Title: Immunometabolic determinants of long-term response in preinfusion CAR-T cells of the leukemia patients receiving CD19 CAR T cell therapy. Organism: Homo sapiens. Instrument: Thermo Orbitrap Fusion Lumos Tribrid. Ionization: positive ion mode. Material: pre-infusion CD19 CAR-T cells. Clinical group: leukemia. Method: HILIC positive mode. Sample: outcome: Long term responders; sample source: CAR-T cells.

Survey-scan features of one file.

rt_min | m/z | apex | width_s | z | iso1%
12.17 | 87.0916 | 6.3e5 | 12 | - | -
12.17 | 126.1025 | 4.1e5 | 2 | - | -
12.17 | 111.0916 | 3.4e5 | 8 | - | -
12.17 | 112.0868 | 2.2e5 | 2 | - | -
12.17 | 128.1182 | 2.1e5 | 2 | - | -
12.17 | 153.1135 | 1.8e5 | 3 | - | -
12.17 | 119.0815 | 1.1e5 | 3 | - | -
12.18 | 83.0603 | 6.2e5 | 9 | - | -
12.18 | 137.0708 | 1.3e5 | 7 | - | -
12.21 | 99.0552 | 2.8e5 | 3 | - | -
12.22 | 119.0815 | 1.2e5 | 5 | - | -
12.23 | 74.0964 | 6.3e5 | 16 | - | -
12.24 | 128.1182 | 2.7e5 | 5 | - | -
12.26 | 83.0603 | 5.9e5 | 2 | - | -
12.29 | 74.0964 | 5.6e5 | 3 | - | -
12.36 | 74.0964 | 6.5e5 | 4 | - | -
12.37 | 83.0603 | 7.2e5 | 7 | - | -
12.37 | 113.0709 | 4.0e5 | 15 | - | -
12.40 | 101.0709 | 7.7e5 | 5 | - | -
12.40 | 87.0916 | 5.4e5 | 6 | - | -
12.40 | 110.0712 | 4.2e5 | 6 | - | -
12.40 | 126.1025 | 3.7e5 | 5 | - | -
12.40 | 128.1182 | 2.8e5 | 5 | - | -
12.40 | 112.0869 | 2.1e5 | 6 | - | -
12.40 | 119.0815 | 1.8e5 | 6 | - | -
12.40 | 153.1135 | 1.8e5 | 4 | - | -
12.40 | 86.0838 | 1.6e5 | 6 | - | -
12.41 | 99.0552 | 4.3e5 | 12 | - | -
12.42 | 140.0818 | 6.0e5 | 5 | - | -
12.42 | 122.0713 | 2.7e5 | 7 | - | -
12.42 | 163.0977 | 1.6e5 | 3 | - | -
12.42 | 100.0631 | 1.3e5 | 7 | - | -
12.43 | 83.0603 | 7.5e5 | 6 | 1 | 6
12.43 | 86.0793 | 1.2e5 | 6 | - | -
12.43 | 158.0924 | 1.1e5 | 6 | - | -
12.46 | 81.0447 | 3.8e5 | 3 | - | -
12.51 | 85.0760 | 7.9e5 | 2 | - | -
12.51 | 74.0964 | 7.5e5 | 7 | - | -
12.51 | 124.0870 | 6.4e5 | 2 | - | -
12.51 | 83.0603 | 5.7e5 | 5 | - | -
12.53 | 266.1730 | 1.1e5 | 89 | - | -
12.59 | 98.0711 | 4.0e5 | 3 | - | -
12.60 | 85.0760 | 5.8e5 | 3 | - | -
12.60 | 83.0603 | 5.8e5 | 4 | - | -
12.61 | 124.0869 | 7.3e5 | 3 | - | -
12.63 | 178.2833 | 9.6e4 | 9 | - | -
12.68 | 107.9667 | 1.0e5 | 50 | - | -
12.69 | 124.0869 | 9.2e5 | 2 | - | -
12.70 | 97.0647 | 2.9e5 | 24 | - | -
12.71 | 85.0760 | 4.5e5 | 3 | - | -
12.72 | 83.0603 | 5.6e5 | 6 | - | -
12.73 | 114.0913 | 3.2e5 | 60 | - | -
12.76 | 74.0964 | 7.0e5 | 12 | - | -
12.77 | 95.0603 | 3.7e5 | 36 | - | -
12.78 | 113.0708 | 8.0e5 | 4 | - | -
12.78 | 81.0447 | 7.8e5 | 4 | - | -
12.78 | 110.0712 | 6.8e5 | 25 | - | -
12.78 | 97.0760 | 4.8e5 | 12 | - | -
12.78 | 163.0978 | 4.0e5 | 3 | - | -
12.79 | 155.9742 | 3.0e5 | 2 | - | -
12.79 | 197.0008 | 2.0e5 | 3 | - | -
12.80 | 115.0865 | 6.2e5 | 8 | - | -
12.80 | 131.1178 | 9.7e5 | 7 | - | -
12.80 | 137.0708 | 1.3e5 | 34 | - | -
12.88 | 119.0815 | 3.1e5 | 2 | - | -
12.88 | 86.0838 | 2.2e5 | 2 | - | -
12.88 | 158.0924 | 1.9e5 | 2 | - | -
12.88 | 128.1182 | 1.7e5 | 5 | - | -
12.88 | 76.0393 | 1.3e5 | 7 | - | -
12.88 | 123.0553 | 8.1e5 | 4 | - | -
12.92 | 81.0446 | 7.7e5 | 3 | - | -
12.93 | 131.1178 | 9.5e5 | 4 | - | -
12.93 | 123.0553 | 8.9e5 | 7 | - | -
12.97 | 115.0865 | 6.0e5 | 8 | - | -
12.98 | 74.0964 | 7.3e5 | 10 | - | -
12.98 | 100.0756 | 5.6e5 | 44 | - | -
13.01 | 113.0709 | 9.4e5 | 7 | - | -
13.01 | 131.1178 | 9.2e5 | 6 | - | -
13.01 | 140.0818 | 9.2e5 | 11 | - | -
13.01 | 99.0552 | 8.2e5 | 15 | - | -
13.01 | 81.0447 | 8.0e5 | 6 | 1 | 6
13.01 | 97.0759 | 4.9e5 | 9 | - | -
13.01 | 163.0978 | 4.4e5 | 7 | - | -
13.01 | 85.0396 | 2.2e5 | 16 | - | -
13.01 | 100.0631 | 2.0e5 | 2 | - | -
13.01 | 86.0793 | 1.9e5 | 4 | - | -
13.01 | 165.0771 | 1.3e5 | 6 | - | -
13.01 | 101.0345 | 1.0e5 | 15 | - | -
13.07 | 131.1178 | 8.4e5 | 3 | - | -
13.09 | 74.0964 | 7.0e5 | 6 | - | -
13.10 | 123.0553 | 8.8e5 | 5 | - | -
13.10 | 115.0865 | 6.0e5 | 10 | - | -
13.15 | 81.0446 | 9.4e5 | 8 | - | -
13.16 | 74.0964 | 8.1e5 | 5 | - | -
13.17 | 123.0553 | 9.0e5 | 9 | - | -
13.19 | 96.0681 | 1.3e5 | 2 | - | -
13.23 | 131.1178 | 8.4e5 | 4 | - | -
13.24 | 97.0759 | 5.7e5 | 14 | - | -
13.25 | 136.0868 | 2.3e5 | 9 | - | -
13.25 | 167.0927 | 1.8e5 | 5 | - | -
13.25 | 190.1087 | 1.6e5 | 9 | - | -
13.25 | 138.1025 | 1.5e5 | 9 | - | -
13.25 | 178.1088 | 1.3e5 | 10 | - | -
13.25 | 192.1244 | 1.1e5 | 8 | - | -
13.25 | 204.1242 | 9.2e4 | 6 | - | -
13.26 | 131.1178 | 8.6e5 | 2 | - | -
13.29 | 131.1178 | 8.5e5 | 2 | - | -
13.29 | 100.0630 | 1.0e5 | 9 | - | -
13.31 | 74.0964 | 9.1e5 | 12 | - | -
13.31 | 123.0553 | 8.2e5 | 7 | - | -
13.34 | 131.1178 | 8.9e5 | 3 | - | -
13.35 | 115.0865 | 6.1e5 | 5 | - | -
13.35 | 125.0820 | 8.9e4 | 19 | - | -
13.39 | 131.1178 | 9.8e5 | 3 | - | -
13.43 | 154.0724 | 1.1e5 | 10 | - | -
13.44 | 131.1178 | 9.8e5 | 6 | - | -
13.44 | 115.0865 | 6.3e5 | 3 | - | -
13.44 | 310.1148 | 3.3e5 | 93 | - | -
13.46 | 123.0553 | 8.6e5 | 95 | - | -
13.47 | 140.0818 | 8.3e5 | 5 | - | -
13.47 | 110.0712 | 7.6e5 | 20 | - | -
13.47 | 97.0760 | 6.5e5 | 17 | - | -
13.47 | 127.0865 | 5.4e5 | 33 | - | -
13.47 | 163.0978 | 4.8e5 | 4 | - | -
13.47 | 126.1025 | 4.7e5 | 2 | - | -
13.47 | 137.0821 | 2.6e5 | 3 | - | -
13.47 | 165.1134 | 2.2e5 | 2 | - | -
13.47 | 190.1087 | 2.1e5 | 3 | - | -
13.47 | 100.0631 | 1.8e5 | 3 | - | -
13.47 | 177.1133 | 1.4e5 | 7 | - | -
13.47 | 154.0975 | 1.1e5 | 19 | - | -
13.47 | 181.1085 | 1.1e5 | 7 | - | -
13.47 | 125.0824 | 1.1e5 | 9 | - | -
13.47 | 156.0768 | 1.0e5 | 7 | - | -
13.47 | 148.0869 | 9.4e4 | 18 | - | -
13.47 | 150.1026 | 9.0e4 | 15 | - | -
13.48 | 136.0869 | 2.5e5 | 3 | - | -
13.48 | 188.0927 | 9.0e4 | 10 | - | -
13.50 | 680.4799 | 9.1e4 | 37 | - | -
13.54 | 131.1178 | 8.5e5 | 5 | - | -
13.58 | 74.0964 | 1.0e6 | 9 | - | -
13.66 | 229.1192 | 9.6e4 | 6 | - | -
13.69 | 131.1178 | 9.1e5 | 6 | - | -
13.69 | 178.2847 | 1.5e5 | 4 | - | -
13.69 | 378.2123 | 1.1e5 | 68 | - | -
13.69 | 201.0871 | 9.7e4 | 4 | - | -
13.70 | 184.1082 | 1.0e5 | 13 | - | -
13.73 | 176.0930 | 1.5e5 | 12 | - | -
13.73 | 165.0770 | 1.1e5 | 8 | - | -
13.73 | 243.1349 | 9.5e4 | 13 | - | -
13.76 | 135.0803 | 8.8e4 | 54 | - | -
13.77 | 325.1637 | 1.0e5 | 87 | - | -
13.80 | 216.1236 | 1.0e5 | 28 | - | -
13.81 | 163.0977 | 5.2e5 | 3 | - | -
13.81 | 148.0870 | 9.6e4 | 9 | - | -
13.82 | 115.0865 | 6.2e5 | 29 | - | -
13.82 | 364.2332 | 1.0e5 | 60 | - | -
13.83 | 113.1072 | 9.6e5 | 16 | - | -
13.86 | 111.0804 | 2.1e5 | 81 | - | -
13.86 | 330.2640 | 9.9e4 | 77 | - | -
13.87 | 97.0647 | 4.1e5 | 65 | - | -
13.94 | 86.0838 | 3.0e5 | 9 | - | -
13.95 | 227.1836 | 9.3e4 | 56 | - | -
13.97 | 149.0822 | 2.7e5 | 6 | - | -
13.97 | 108.0556 | 1.1e5 | 11 | - | -
13.97 | 231.1353 | 1.0e5 | 4 | - | -
13.97 | 184.1082 | 1.0e5 | 5 | - | -
13.97 | 121.0636 | 1.0e5 | 12 | - | -
13.97 | 175.0978 | 1.0e5 | 7 | - | -
13.97 | 156.0768 | 8.8e4 | 14 | - | -
13.99 | 239.1643 | 9.2e4 | 103 | - | -
14.03 | 169.1223 | 9.1e4 | 44 | - | -
14.04 | 113.1072 | 9.0e5 | 10 | - | -
14.05 | 565.5665 | 1.2e5 | 56 | - | -
14.07 | 123.0804 | 8.6e5 | 62 | - | -
14.08 | 131.1178 | 8.9e5 | 21 | - | -
14.09 | 113.1072 | 9.1e5 | 4 | - | -
14.09 | 178.2860 | 9.1e4 | 4 | - | -
14.09 | 324.2018 | 8.9e4 | 51 | - | -
14.10 | 231.1353 | 1.2e5 | 7 | - | -
14.11 | 163.0978 | 6.5e5 | 7 | - | -
14.11 | 150.1026 | 1.3e5 | 6 | - | -
14.11 | 229.1193 | 1.3e5 | 5 | - | -
14.11 | 188.0928 | 1.3e5 | 6 | - | -
14.11 | 152.0819 | 1.3e5 | 21 | - | -
14.11 | 139.0958 | 1.1e5 | 34 | - | -
14.11 | 220.1193 | 9.9e4 | 3 | - | -
14.11 | 235.1328 | 9.0e4 | 50 | - | -
14.12 | 126.1025 | 7.2e5 | 3 | - | -
14.12 | 87.0916 | 6.6e5 | 136 | - | -
14.12 | 153.1135 | 4.8e5 | 6 | - | -
14.12 | 128.1182 | 2.8e5 | 2 | - | -
14.12 | 197.0008 | 1.2e5 | 6 | - | -
14.12 | 168.1131 | 1.0e5 | 37 | - | -
14.18 | 110.0712 | 8.1e5 | 13 | - | -
14.18 | 112.0869 | 7.0e5 | 3 | - | -
14.18 | 151.0976 | 4.9e5 | 4 | - | -
14.18 | 178.1088 | 2.7e5 | 3 | - | -
14.18 | 206.1399 | 1.3e5 | 9 | - | -
14.18 | 140.1182 | 9.8e4 | 2 | - | -
14.20 | 186.2314 | 9.5e4 | 17 | - | -
14.20 | 309.1695 | 9.2e4 | 108 | - | -
14.25 | 95.0603 | 5.9e5 | 34 | - | -
14.27 | 123.0804 | 8.9e5 | 12 | - | -
14.28 | 113.1072 | 9.4e5 | 7 | - | -
14.29 | 97.0759 | 1.0e6 | 3 | - | -
14.30 | 131.1178 | 8.1e5 | 10 | 1 | 9
14.30 | 350.3054 | 9.7e4 | 22 | - | -
14.30 | 111.0440 | 9.1e4 | 41 | - | -
14.31 | 100.0631 | 3.0e5 | 5 | - | -
14.31 | 92.0368 | 2.2e5 | 175 | - | -
14.31 | 121.0635 | 2.2e5 | 6 | - | -
14.31 | 84.0443 | 1.6e5 | 4 | - | -
14.31 | 565.5664 | 1.0e5 | 9 | - | -
14.33 | 123.0803 | 8.2e5 | 2 | - | -
14.35 | 179.0928 | 5.9e5 | 2 | - | -
14.35 | 202.1085 | 5.1e5 | 10 | - | -
14.35 | 136.0869 | 4.8e5 | 4 | - | -
14.35 | 161.0821 | 3.8e5 | 2 | - | -
14.35 | 192.1244 | 2.8e5 | 4 | - | -
14.35 | 177.1134 | 2.7e5 | 5 | - | -
14.35 | 166.0974 | 2.7e5 | 7 | - | -
14.35 | 148.0870 | 2.1e5 | 6 | - | -
14.35 | 197.1034 | 2.0e5 | 10 | - | -
14.35 | 84.0556 | 1.9e5 | 10 | - | -
14.35 | 134.0712 | 1.8e5 | 11 | - | -
14.35 | 125.0820 | 1.8e5 | 3 | - | -
14.35 | 200.0929 | 1.6e5 | 5 | - | -
14.35 | 167.1291 | 1.5e5 | 11 | - | -
14.35 | 179.1291 | 1.5e5 | 9 | - | -
14.35 | 142.0611 | 1.4e5 | 22 | - | -
14.35 | 135.0800 | 1.4e5 | 13 | - | -
14.35 | 194.1401 | 1.3e5 | 8 | - | -
14.35 | 152.1182 | 1.2e5 | 10 | - | -
14.35 | 206.1400 | 1.2e5 | 5 | - | -
14.35 | 114.1025 | 1.1e5 | 9 | - | -
14.35 | 223.1187 | 9.9e4 | 8 | - | -
14.35 | 214.1083 | 9.3e4 | 8 | - | -
14.35 | 219.1361 | 9.3e4 | 6 | - | -
14.37 | 313.1636 | 9.4e4 | 43 | - | -
14.38 | 113.1072 | 9.3e5 | 5 | - | -
14.40 | 171.0764 | 9.8e4 | 13 | - | -
14.41 | 124.0523 | 7.9e5 | 21 | - | -
14.41 | 237.1849 | 9.3e4 | 14 | - | -
14.42 | 113.1072 | 9.2e5 | 2 | - | -
14.42 | 197.0007 | 1.1e5 | 11 | - | -
14.42 | 86.0838 | 3.6e5 | 9 | - | -
14.42 | 193.1084 | 1.2e5 | 9 | - | -
14.42 | 213.1122 | 9.0e4 | 84 | - | -
14.42 | 208.9986 | 8.8e4 | 20 | - | -
14.43 | 115.0865 | 6.7e5 | 27 | - | -
14.43 | 114.0913 | 5.7e5 | 95 | - | -
14.43 | 272.1856 | 9.8e4 | 5 | - | -
14.43 | 205.1222 | 9.2e4 | 68 | - | -
14.43 | 339.1795 | 9.1e4 | 13 | - | -
14.46 | 113.1072 | 9.9e5 | 5 | - | -
14.49 | 111.0804 | 2.3e5 | 23 | - | -
14.49 | 235.1328 | 9.5e4 | 14 | - | -
14.49 | 367.2110 | 9.4e4 | 28 | - | -
14.50 | 123.0665 | 1.1e5 | 15 | - | -
14.50 | 156.0768 | 1.0e5 | 34 | - | -
14.51 | 126.1025 | 8.8e5 | 3 | - | -
14.51 | 151.0977 | 7.7e5 | 3 | - | -
14.51 | 149.0822 | 7.3e5 | 2 | - | -
14.51 | 136.0869 | 6.0e5 | 4 | - | -
14.51 | 137.0821 | 5.0e5 | 4 | - | -
14.51 | 190.1088 | 4.9e5 | 2 | - | -
14.51 | 165.1134 | 4.7e5 | 3 | - | -
14.51 | 138.1025 | 4.3e5 | 3 | - | -
14.51 | 178.1088 | 4.3e5 | 2 | - | -
14.51 | 153.1135 | 4.1e5 | 2 | - | -
14.51 | 109.0760 | 4.0e5 | 5 | - | -
14.51 | 204.1242 | 3.5e5 | 2 | - | -
14.51 | 176.0931 | 3.4e5 | 2 | - | -
14.51 | 192.1244 | 3.4e5 | 3 | - | -
14.51 | 126.0661 | 3.3e5 | 11 | - | -
14.51 | 177.1134 | 3.2e5 | 2 | - | -
14.51 | 167.0927 | 3.0e5 | 3 | - | -
14.51 | 138.0661 | 3.0e5 | 8 | - | -
14.51 | 188.0929 | 2.9e5 | 2 | - | -
14.51 | 229.1196 | 2.6e5 | 2 | - | -
14.51 | 217.1195 | 2.6e5 | 3 | - | -
14.51 | 231.1354 | 2.5e5 | 3 | - | -
14.51 | 175.0978 | 2.5e5 | 3 | - | -
14.51 | 152.0819 | 2.2e5 | 2 | - | -
14.51 | 165.0771 | 2.2e5 | 4 | - | -
14.51 | 150.1026 | 2.1e5 | 3 | - | -
14.51 | 181.1085 | 1.9e5 | 11 | - | -
14.51 | 208.1193 | 1.9e5 | 3 | - | -
14.51 | 139.0977 | 1.8e5 | 5 | - | -
14.51 | 220.1192 | 1.8e5 | 4 | - | -
14.51 | 140.1181 | 1.8e5 | 3 | - | -
14.51 | 135.0665 | 1.7e5 | 4 | - | -
14.51 | 154.0975 | 1.7e5 | 21 | - | -
14.51 | 189.1135 | 1.7e5 | 3 | - | -
14.51 | 206.1036 | 1.7e5 | 3 | - | -
14.51 | 184.1082 | 1.6e5 | 15 | - | -
14.51 | 215.1034 | 1.4e5 | 3 | - | -
14.51 | 200.0930 | 1.4e5 | 6 | - | -
14.51 | 256.1305 | 1.4e5 | 3 | - | -
14.51 | 108.0555 | 1.3e5 | 7 | - | -
14.51 | 218.1399 | 1.3e5 | 3 | - | -
14.51 | 230.1393 | 1.1e5 | 24 | - | -
14.51 | 241.1194 | 1.1e5 | 9 | - | -
14.51 | 82.0651 | 1.1e5 | 17 | - | -
14.51 | 223.1188 | 9.5e4 | 5 | - | -
14.53 | 118.0651 | 2.7e5 | 120 | - | -
14.55 | 97.0759 | 1.0e6 | 5 | - | -
14.57 | 343.1736 | 9.0e4 | 19 | - | -
14.60 | 113.1072 | 8.5e5 | 3 | - | -
14.60 | 153.0659 | 9.3e4 | 20 | - | -
14.60 | 238.1439 | 8.9e4 | 15 | - | -
14.63 | 205.1221 | 9.5e4 | 10 | - | -
14.64 | 197.0007 | 1.6e5 | 6 | - | -
14.64 | 128.1182 | 1.6e5 | 9 | - | -
14.64 | 167.1291 | 1.4e5 | 10 | - | -
14.64 | 179.1292 | 1.3e5 | 9 | - | -
14.64 | 140.1182 | 1.0e5 | 7 | - | -
14.64 | 114.0549 | 1.0e5 | 12 | - | -
14.64 | 233.1526 | 9.5e4 | 11 | - | -
14.65 | 113.1072 | 9.6e5 | 5 | - | -
14.65 | 123.0804 | 8.9e5 | 23 | - | -
14.65 | 119.0815 | 3.1e5 | 9 | - | -
14.65 | 186.2119 | 9.0e4 | 4 | - | -
14.65 | 680.4798 | 8.8e4 | 13 | - | -
14.66 | 206.1399 | 1.2e5 | 9 | - | -
14.66 | 383.2055 | 9.9e4 | 19 | - | -
14.66 | 256.1303 | 9.2e4 | 8 | - | -
14.66 | 215.1034 | 9.1e4 | 10 | - | -
14.66 | 156.1019 | 8.9e4 | 17 | - | -
14.66 | 165.1134 | 2.9e5 | 11 | - | -
14.66 | 190.1087 | 2.8e5 | 9 | - | -
14.66 | 178.1088 | 2.5e5 | 8 | - | -
14.66 | 217.1195 | 1.7e5 | 10 | - | -
14.66 | 189.1135 | 1.3e5 | 6 | - | -
14.66 | 231.1355 | 1.2e5 | 9 | - | -
14.66 | 228.1235 | 9.8e4 | 33 | - | -
14.67 | 230.0040 | 9.3e4 | 21 | - | -
14.68 | 121.1012 | 2.4e5 | 118 | - | -
14.68 | 220.1193 | 1.1e5 | 6 | - | -
14.68 | 186.2312 | 9.7e4 | 4 | - | -
14.69 | 107.0855 | 1.8e5 | 128 | - | -
14.70 | 95.0855 | 3.1e5 | 122 | - | -
14.70 | 285.1697 | 9.9e4 | 23 | - | -
14.70 | 216.1594 | 9.1e4 | 31 | - | -
14.70 | 299.1489 | 9.0e4 | 5 | - | -
14.71 | 108.0556 | 1.1e5 | 9 | - | -
14.71 | 684.2021 | 9.6e4 | 8 | - | -
14.72 | 182.0925 | 1.7e5 | 9 | - | -
14.72 | 142.0611 | 1.0e5 | 8 | - | -
14.72 | 249.1484 | 8.9e4 | 34 | - | -
14.73 | 112.0868 | 5.9e5 | 11 | - | -
14.73 | 149.0822 | 4.1e5 | 10 | - | -
14.73 | 86.0838 | 3.8e5 | 7 | - | -
14.73 | 137.0821 | 3.5e5 | 9 | - | -
14.73 | 76.0393 | 3.3e5 | 7 | - | -
14.73 | 96.0556 | 2.3e5 | 10 | - | -
14.73 | 158.0924 | 2.3e5 | 9 | - | -
14.73 | 100.0631 | 2.1e5 | 3 | - | -
14.73 | 121.0635 | 1.8e5 | 3 | - | -
14.73 | 100.0505 | 1.4e5 | 10 | - | -
14.73 | 103.0502 | 1.3e5 | 10 | - | -
14.73 | 125.0820 | 1.2e5 | 9 | - | -
14.73 | 123.0665 | 9.3e4 | 8 | - | -
14.74 | 113.1072 | 8.7e5 | 2 | - | -
14.74 | 207.1591 | 8.8e4 | 57 | - | -
14.76 | 124.0523 | 7.9e5 | 8 | - | -
14.76 | 225.1486 | 9.6e4 | 21 | - | -
14.76 | 123.0803 | 9.6e5 | 5 | - | -
14.76 | 97.0647 | 4.6e5 | 48 | - | -
14.76 | 111.0803 | 2.5e5 | 14 | - | -
14.76 | 410.2386 | 9.8e4 | 6 | - | -
14.76 | 186.2119 | 9.6e4 | 6 | - | -
14.76 | 293.1747 | 9.4e4 | 15 | - | -
14.76 | 565.5663 | 9.1e4 | 35 | - | -
14.76 | 188.9577 | 8.8e4 | 9 | - | -
14.80 | 122.0713 | 9.1e5 | 3 | - | -
14.80 | 126.1025 | 5.7e5 | 4 | - | -
14.80 | 145.0972 | 4.4e5 | 4 | - | -
14.80 | 86.0838 | 3.8e5 | 3 | - | -
14.80 | 119.0815 | 3.5e5 | 3 | - | -
14.80 | 101.0345 | 3.1e5 | 3 | - | -
14.80 | 76.0393 | 3.0e5 | 2 | - | -
14.80 | 165.1134 | 2.7e5 | 4 | - | -
14.80 | 128.1182 | 1.7e5 | 3 | - | -
14.80 | 175.0978 | 1.5e5 | 4 | - | -
14.80 | 184.1082 | 1.3e5 | 6 | - | -
14.80 | 167.1291 | 1.3e5 | 3 | - | -
14.80 | 142.0612 | 1.1e5 | 3 | - | -
14.80 | 217.1200 | 1.1e5 | 3 | - | -
14.81 | 136.0869 | 4.4e5 | 3 | - | -
14.81 | 161.0821 | 3.4e5 | 3 | - | -
14.81 | 153.1135 | 3.2e5 | 4 | - | -
14.81 | 138.1025 | 3.1e5 | 3 | - | -
14.81 | 96.0681 | 2.6e5 | 3 | - | -
14.81 | 181.1085 | 1.4e5 | 3 | - | -
14.81 | 125.0823 | 9.5e4 | 3 | - | -
14.84 | 113.1072 | 8.2e5 | 3 | - | -
14.85 | 95.0491 | 9.6e4 | 80 | - | -
14.85 | 213.1484 | 9.3e4 | 103 | - | -
